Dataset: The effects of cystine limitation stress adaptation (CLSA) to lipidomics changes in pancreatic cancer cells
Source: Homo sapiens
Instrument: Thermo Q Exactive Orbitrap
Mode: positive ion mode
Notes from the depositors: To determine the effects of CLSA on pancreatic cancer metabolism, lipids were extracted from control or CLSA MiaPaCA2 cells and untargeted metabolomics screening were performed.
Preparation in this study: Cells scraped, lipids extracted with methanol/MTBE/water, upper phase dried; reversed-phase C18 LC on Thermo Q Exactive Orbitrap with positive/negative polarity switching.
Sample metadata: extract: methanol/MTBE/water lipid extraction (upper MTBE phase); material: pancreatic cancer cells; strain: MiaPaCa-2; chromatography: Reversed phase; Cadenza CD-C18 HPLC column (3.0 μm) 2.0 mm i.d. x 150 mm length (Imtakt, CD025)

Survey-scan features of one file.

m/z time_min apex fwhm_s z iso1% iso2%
339.1417 16.29 3.7e5 21 - - -
479.3048 16.29 3.4e5 37 - - -
792.5532 16.33 1.8e6 18 1 63 -
766.5382 16.33 1.1e6 14 - - -
767.5423 16.33 9.8e5 8 - - -
184.2061 16.33 4.8e5 65 - - -
388.3058 16.33 4.4e5 15 - - -
465.3258 16.33 3.7e5 12 - - -
187.2250 16.38 5.8e6 455 - - -
394.4043 16.38 3.8e6 12 - - -
702.5071 16.38 1.1e6 15 - - -
169.1700 16.38 8.5e5 47 - - -
430.2803 16.38 7.8e5 29 - - -
548.4678 16.38 6.0e5 29 - - -
493.3206 16.38 4.4e5 11 - - -
320.2433 16.38 4.1e5 15 - - -
227.2119 16.38 3.7e5 47 - - -
372.3111 16.38 3.5e5 37 - - -
194.1541 16.44 8.3e5 200 - - -
168.1384 16.44 6.6e5 25 - - -
594.3856 16.44 4.7e5 29 - - -
373.2782 16.44 3.9e5 21 - - -
736.4908 16.49 1.3e6 13 - - -
802.5961 16.49 8.2e5 10 - - -
329.0052 16.49 6.9e5 112 - - -
716.5220 16.55 2.0e6 16 - - -
700.4885 16.55 1.6e6 10 - - -
217.1072 16.55 1.3e6 159 - - -
697.5258 16.58 1.5e6 10 - - -
295.2099 16.58 1.5e6 348 - - -
750.5647 16.61 4.4e6 9 1 45 -
742.5380 16.61 1.7e6 40 1 45 -
726.5044 16.65 3.6e6 12 - - -
184.0732 16.65 1.5e6 10 - - -
662.4757 16.65 1.4e6 10 - - -
834.5942 16.69 3.9e6 13 1 66 -
183.1857 16.72 6.1e5 64 - - -
280.1758 16.72 5.4e5 62 - - -
218.1387 16.72 4.0e5 54 - - -
752.5198 16.75 3.8e6 20 1 37 -
650.5122 16.75 3.4e6 10 1 61 -
182.6331 16.75 1.4e6 8 - - -
831.6585 16.75 1.1e6 14 - - -
805.6429 16.75 1.0e6 15 - - -
723.5413 16.78 2.7e6 9 - - -
788.5222 16.83 4.8e6 15 1 54 -
376.3213 16.83 1.8e6 10 - - -
276.1442 16.83 7.2e5 42 - - -
244.1544 16.83 6.7e5 34 - - -
743.5415 16.83 6.6e5 20 - - -
181.1700 16.83 6.5e5 54 - - -
536.1657 16.86 5.6e6 12 - - -
404.2644 16.86 2.1e6 45 - - -
336.2016 16.86 1.4e6 23 - - -
332.2069 16.86 1.4e6 12 - - -
402.2489 16.86 8.4e5 10 - - -
460.2908 16.86 7.6e5 26 - - -
418.2437 16.86 7.1e5 26 - - -
156.1748 16.86 6.7e5 185 - - -
276.1807 16.86 6.6e5 36 - - -
406.2434 16.86 6.4e5 26 - - -
215.1278 16.86 5.8e5 40 - - -
230.1753 16.86 3.9e5 42 - - -
244.1908 16.86 3.4e5 12 - - -
728.5223 16.92 4.1e6 22 1 62 -
302.1964 16.92 7.5e5 46 - - -
316.2483 16.92 6.7e5 30 - - -
277.1800 16.92 6.7e5 46 - - -
242.2843 16.92 3.6e5 39 - - -
926.5756 16.97 3.5e6 14 1 72 -
814.5381 16.97 2.8e6 11 1 70 -
364.2566 16.97 8.4e5 20 - - -
464.3224 16.97 8.2e5 35 - - -
447.3471 16.97 4.3e5 45 - - -
300.1807 16.97 4.0e5 31 - - -
778.5350 17.02 3.3e6 14 1 42 -
900.5603 17.02 2.5e6 11 - - -
738.5394 17.02 1.2e6 11 - - -
244.2272 17.02 4.4e5 50 - - -
636.4589 17.02 4.3e5 13 - - -
662.4756 17.05 3.4e6 14 1 42 -
240.2323 17.05 8.9e5 14 - - -
199.1887 17.05 5.0e5 30 - - -
717.5268 17.05 4.0e5 28 - - -
330.2639 17.05 4.0e5 39 - - -
764.5586 17.10 3.1e6 12 - - -
169.1700 17.10 7.7e5 50 - - -
316.1755 17.10 5.7e5 60 - - -
767.5403 17.10 3.9e5 30 - - -
814.6064 17.10 3.7e5 21 - - -
692.5226 17.16 5.6e6 13 - - -
808.5140 17.16 3.6e6 15 1 44 -
458.4203 17.16 3.1e6 10 - - -
418.2799 17.16 2.9e6 42 - - -
746.5120 17.16 2.8e6 13 - - -
462.3064 17.16 2.6e6 42 - - -
406.2800 17.16 2.3e6 25 - - -
388.2693 17.16 1.9e6 22 - - -
448.2908 17.16 1.4e6 27 - - -
232.1544 17.16 1.4e6 42 - - -
288.2170 17.16 1.3e6 38 - - -
344.2432 17.16 1.3e6 42 - - -
350.2538 17.16 1.2e6 35 - - -
302.2326 17.16 1.1e6 28 - - -
304.2121 17.16 1.0e6 22 - - -
358.2589 17.16 9.7e5 27 - - -
536.3432 17.16 8.1e5 28 - - -
400.2695 17.16 7.0e5 39 - - -
460.3272 17.16 6.6e5 10 - - -
410.2385 17.16 6.1e5 19 - - -
213.2326 17.16 6.0e5 43 - - -
504.3533 17.16 5.9e5 39 - - -
336.2382 17.16 3.6e5 31 - - -
420.2593 17.21 1.9e6 42 - - -
376.2331 17.21 1.9e6 46 - - -
348.2380 17.21 1.6e6 16 - - -
346.2224 17.21 1.3e6 22 - - -
320.2068 17.21 1.3e6 28 - - -
492.3172 17.21 1.0e6 19 - - -
372.2745 17.21 1.0e6 21 - - -
816.6475 17.21 8.3e5 10 - - -
230.2116 17.21 7.7e5 18 - - -
494.2964 17.21 6.1e5 19 - - -
314.2327 17.21 5.9e5 36 - - -
446.3114 17.27 1.8e6 43 1 39 -
402.2852 17.27 1.6e6 25 - - -
374.2539 17.27 1.6e6 38 - - -
360.2381 17.27 1.4e6 43 - - -
810.6010 17.27 1.2e6 15 - - -
376.2694 17.27 1.2e6 22 - - -
334.2226 17.27 9.8e5 22 - - -
478.3016 17.27 8.6e5 19 - - -
520.3487 17.27 8.0e5 36 - - -
844.5847 17.27 8.0e5 13 - - -
448.3274 17.27 7.7e5 33 - - -
348.2748 17.27 7.4e5 20 - - -
374.2906 17.27 7.0e5 22 - - -
370.2589 17.27 6.2e5 35 - - -
260.1859 17.27 6.1e5 25 - - -
394.2437 17.27 3.9e5 19 - - -
738.5435 17.32 3.5e6 19 1 55 -
798.5639 17.32 3.0e6 15 - - -
856.5850 17.32 2.9e6 20 - - -
804.5526 17.32 2.6e6 12 1 42 -
390.2850 17.32 1.9e6 42 - - -
306.1912 17.32 1.9e6 64 - - -
390.2487 17.32 1.8e6 42 - - -
420.2958 17.32 1.4e6 35 - - -
380.2282 17.32 1.1e6 30 - - -
246.1701 17.32 1.1e6 27 - - -
316.2119 17.32 1.1e6 25 - - -
422.2752 17.32 1.0e6 39 - - -
142.1227 17.32 1.0e6 47 - - -
476.3222 17.32 1.0e6 27 - - -
290.1963 17.32 8.6e5 43 - - -
356.2431 17.32 8.4e5 16 - - -
342.2276 17.32 8.3e5 12 - - -
360.2746 17.32 7.7e5 13 - - -
274.2013 17.32 7.5e5 19 - - -
322.2224 17.32 7.4e5 15 - - -
464.2857 17.32 7.0e5 13 - - -
464.3740 17.32 4.2e5 22 - - -
404.3008 17.32 4.2e5 36 - - -
518.3329 17.32 4.2e5 16 - - -
159.1937 17.32 4.1e5 53 - - -
508.3123 17.32 3.6e5 22 - - -
790.5380 17.38 2.8e6 15 1 37 -
764.5585 17.38 2.7e6 17 1 56 -
776.5224 17.38 2.7e6 12 - - -
816.5901 17.38 1.9e6 23 1 55 -
378.2488 17.38 1.3e6 34 - - -
436.2545 17.38 1.0e6 29 - - -
482.2602 17.38 4.2e5 22 - - -
548.3434 17.38 3.5e5 12 - - -
492.2804 17.38 3.4e5 33 - - -
662.5123 17.42 3.6e6 12 - - -
790.5749 17.42 3.4e6 12 1 40 -
688.5276 17.42 3.2e6 13 - - -
986.6692 17.42 1.8e6 12 - - -
452.2491 17.42 1.4e6 24 - - -
625.5197 17.42 1.3e6 8 - - -
748.5484 17.42 1.0e6 12 - - -
266.1599 17.42 8.7e5 34 - - -
450.2700 17.42 7.4e5 42 - - -
335.1895 17.42 7.3e5 23 - - -
434.2391 17.42 7.3e5 36 - - -
320.1703 17.42 7.3e5 15 - - -
223.2169 17.42 6.5e5 22 - - -
199.1806 17.42 4.0e5 22 - - -
227.1279 17.42 4.0e5 41 - - -
725.3968 17.47 3.8e6 10 - - -
928.5912 17.47 3.6e6 17 1 63 17
697.3663 17.47 1.5e6 10 - - -
408.2232 17.47 1.3e6 26 - - -
234.1336 17.47 1.2e6 22 - - -
166.1227 17.47 7.7e5 61 - - -
730.5724 17.47 4.5e5 15 - - -
180.1383 17.47 3.7e5 42 - - -
594.4858 17.54 2.3e6 8 - - -
547.3995 17.54 1.9e6 8 - - -
364.1965 17.54 6.5e5 43 - - -
721.5843 17.59 1.6e6 8 - - -
292.1756 17.59 1.2e6 23 - - -
202.1802 17.59 3.9e5 30 - - -
736.5847 17.61 5.0e6 9 - - -
740.5586 17.61 5.0e6 11 1 37 -
428.3081 17.61 4.8e6 11 - - -
836.5434 17.61 3.8e6 13 1 58 -
226.2165 17.61 1.5e6 11 - - -
184.0728 17.61 1.1e6 11 - - -
766.5743 17.65 6.1e6 11 1 43 -
760.5123 17.65 5.1e6 14 1 50 63
810.5279 17.65 3.9e6 11 1 37 -
848.6094 17.65 2.4e6 9 - - -
173.2093 17.65 4.7e5 12 - - -
722.5114 17.69 4.2e6 11 1 41 -
756.5183 17.69 3.8e6 11 1 42 -
790.5379 17.69 3.7e6 11 - - -
782.5344 17.69 2.6e6 10 - - -
748.5273 17.73 1.6e6 18 1 72 -
830.5647 17.73 1.3e6 19 - - -
884.6165 17.77 4.7e6 20 1 75 -
155.1543 17.77 2.0e6 277 - - -
715.5753 17.77 1.4e6 11 - - -
276.1442 17.77 4.1e5 26 - - -
738.5286 17.84 2.0e6 7 - - -
149.0233 17.84 1.3e6 15 - - -
329.0052 17.84 6.8e5 25 - - -
791.5773 17.84 6.1e5 13 - - -
201.8916 17.84 5.5e5 9 - - -
546.4889 17.84 4.9e5 16 - - -
828.5504 17.89 3.0e6 19 - - -
829.5550 17.89 2.6e6 9 - - -
201.6407 17.89 1.9e6 10 - - -
907.6891 17.89 1.4e6 12 - - -
753.5606 17.89 5.1e5 12 - - -
690.5424 17.94 5.8e6 27 1 48 16
752.5228 17.94 5.1e6 13 1 45 -
804.5906 17.94 3.4e6 8 - - -
714.5434 17.94 2.4e6 22 - - -
676.5272 17.94 1.4e6 13 - - -
277.1800 17.94 8.4e5 28 - - -
240.2322 17.94 7.1e5 22 - - -
760.5120 17.97 4.8e6 12 1 41 -
786.5279 17.97 4.7e6 12 1 46 -
820.5841 17.97 4.2e6 27 - - -
742.5743 17.97 3.3e6 19 - - -
676.4913 17.97 2.4e6 9 - - -
778.5379 17.97 2.2e6 12 1 44 -
402.2852 17.97 2.0e6 18 - - -
702.5429 17.97 1.6e6 15 1 28 -
290.1963 17.97 1.1e6 19 - - -
145.1781 17.97 9.7e5 18 - - -
536.3434 17.97 9.5e5 9 - - -
356.2433 17.97 7.4e5 12 - - -
180.1383 17.97 6.9e5 19 - - -
364.2693 17.97 4.2e5 12 - - -
198.1853 18.03 3.7e6 45 - - -
418.2801 18.03 3.0e6 23 - - -
404.2644 18.03 1.9e6 19 - - -
212.2009 18.03 1.9e6 18 - - -
390.2851 18.03 1.7e6 15 - - -
348.2381 18.03 1.3e6 15 - - -
320.2069 18.03 1.2e6 19 - - -
390.2488 18.03 1.2e6 15 - - -
344.2431 18.03 1.1e6 15 - - -
804.5523 18.03 1.0e6 15 - - -
350.2539 18.03 9.8e5 15 - - -
292.1755 18.03 8.0e5 20 - - -
167.1543 18.03 7.9e5 25 - - -
318.2275 18.03 7.8e5 15 - - -
348.2017 18.03 7.5e5 18 - - -
464.3226 18.03 7.4e5 13 - - -
478.3013 18.03 6.9e5 12 - - -
230.2115 18.03 6.7e5 12 - - -
386.2541 18.03 6.5e5 12 - - -
272.1492 18.03 6.3e5 15 - - -
316.2120 18.03 6.3e5 21 - - -
159.1937 18.03 6.2e5 12 - - -
335.1894 18.03 6.2e5 23 - - -
379.2157 18.03 6.0e5 18 - - -
327.0080 18.03 5.7e5 32 - - -
462.3062 18.08 2.4e6 18 - - -
816.5540 18.08 2.2e6 13 1 61 -
406.2801 18.08 2.2e6 15 1 25 -
362.2537 18.08 2.0e6 15 - - -
376.2330 18.08 1.8e6 19 - - -
432.2958 18.08 1.7e6 23 - - -
446.3116 18.08 1.6e6 15 - - -
434.2749 18.08 1.4e6 15 - - -
374.2538 18.08 1.4e6 35 - - -
378.2486 18.08 1.4e6 18 - - -
360.2380 18.08 1.4e6 18 - - -
392.2281 18.08 1.4e6 21 - - -
392.2645 18.08 1.3e6 15 - - -
388.2694 18.08 1.3e6 15 - - -
448.2906 18.08 1.2e6 15 - - -
330.2274 18.08 1.2e6 15 - - -
420.2961 18.08 1.1e6 12 - - -
376.2696 18.08 1.1e6 15 - - -
334.2224 18.08 1.1e6 10 - - -
332.2432 18.08 1.1e6 15 - - -
408.2232 18.08 9.7e5 18 - - -
304.2119 18.08 9.2e5 15 - - -
476.3224 18.08 9.0e5 15 - - -
492.3174 18.08 8.9e5 12 - - -
358.2587 18.08 8.9e5 19 - - -
166.1228 18.08 8.6e5 12 - - -
194.1541 18.08 8.3e5 12 - - -
302.2328 18.08 8.1e5 12 - - -
215.1279 18.08 7.5e5 18 - - -
316.1756 18.08 7.3e5 15 - - -
246.1337 18.08 6.9e5 12 - - -
183.1017 18.08 6.1e5 12 - - -
316.2484 18.08 5.7e5 12 - - -
272.1857 18.08 5.5e5 12 - - -
338.3418 18.08 4.9e5 15 - - -
188.1282 18.14 7.1e5 65 - - -
244.1906 18.14 4.7e5 23 - - -
752.5585 18.19 3.7e6 18 - - -
818.6048 18.19 2.6e6 10 - - -
304.1756 18.19 1.3e6 23 - - -
846.6008 18.19 1.1e6 16 - - -
738.5063 18.24 5.0e6 10 1 38 -
916.5899 18.24 3.6e6 10 1 36 -
202.1445 18.24 1.5e6 18 - - -
860.6156 18.27 2.1e6 10 - - -
748.5270 18.27 2.0e6 18 - - -
830.5681 18.27 1.0e6 15 - - -
780.5522 18.34 2.6e6 7 - - -
189.6406 18.37 2.5e6 7 - - -
722.5116 18.41 5.2e6 11 1 56 -
1041.7033 18.43 3.9e6 12 1 69 -
732.4999 18.46 4.5e6 8 - - -
754.5363 18.46 2.8e6 17 - - -
781.5938 18.46 1.3e6 7 - - -
183.1370 18.49 4.4e6 10 - - -
733.1923 18.49 2.8e6 10 - - -
816.5898 18.49 2.8e6 11 - - -
754.5741 18.51 3.1e6 9 - - -
755.5779 18.51 2.5e6 9 - - -
184.0730 18.55 5.2e6 15 - - -
846.6002 18.55 4.8e6 8 - - -
780.5896 18.55 2.8e6 10 - - -
833.6723 18.55 1.2e6 9 - - -
184.0670 18.58 7.5e5 14 - - -
681.4840 18.69 2.4e6 8 - - -
780.5522 18.72 2.7e6 8 1 27 -
859.6902 18.72 2.3e6 13 - - -
757.9045 18.72 2.1e6 10 - - -
860.6155 18.76 3.6e6 16 1 65 -
189.6406 18.76 2.8e6 8 - - -
189.8915 18.76 7.2e5 8 - - -
169.1699 18.76 6.0e5 19 - - -
770.5692 18.85 2.9e6 14 - - -
756.5901 18.85 1.5e6 10 - - -
212.2009 18.85 7.6e5 53 - - -
661.5286 18.89 5.3e6 8 1 30 -
704.5571 18.89 2.5e6 13 - - -
730.5719 18.91 3.9e6 11 - - -
318.1913 18.91 2.0e6 16 - - -
192.1383 18.91 1.4e6 39 - - -
682.5606 18.96 3.5e6 9 - - -
801.6920 18.96 2.4e6 9 - - -
712.5272 18.96 2.4e6 9 - - -
184.1697 18.96 1.8e6 25 - - -
736.5851 19.01 5.1e6 14 1 33 -
524.5042 19.01 4.8e6 10 1 34 -
886.6319 19.01 3.4e6 13 1 51 -
158.1904 19.01 2.1e6 35 - - -
738.5429 19.01 1.6e6 9 - - -
804.5907 19.01 1.4e6 12 - - -
806.5670 19.04 1.0e6 14 - - -
304.1755 19.04 6.8e5 14 - - -
848.6162 19.09 4.4e6 9 - - -
717.5904 19.09 2.4e6 14 - - -
322.1862 19.09 1.5e6 29 - - -
295.2100 19.09 1.2e6 30 - - -
171.1493 19.09 1.1e6 13 - - -
778.5370 19.12 4.0e6 9 - - -
278.1599 19.12 1.5e6 38 - - -
392.2280 19.12 1.4e6 25 - - -
262.1650 19.12 1.3e6 16 - - -
780.5891 19.12 1.1e6 24 - - -
142.1227 19.12 5.5e5 21 - - -
234.1336 19.15 1.3e6 12 - - -
153.1387 19.15 1.1e6 26 - - -
336.2017 19.15 5.7e5 24 - - -
930.6061 19.19 6.0e6 11 1 50 -
530.4783 19.19 5.7e6 9 - - -
556.4938 19.19 5.4e6 9 - - -
582.5099 19.19 4.4e6 11 - - -
290.1598 19.19 1.4e6 24 - - -
232.1544 19.19 6.0e5 21 - - -
864.6402 19.24 3.2e6 9 - - -
279.1592 19.24 1.8e6 59 - - -
277.1800 19.24 6.9e5 16 - - -
828.5597 19.28 2.8e6 12 1 55 -
186.6408 19.28 8.3e5 10 - - -
149.0234 19.28 5.4e5 34 - - -
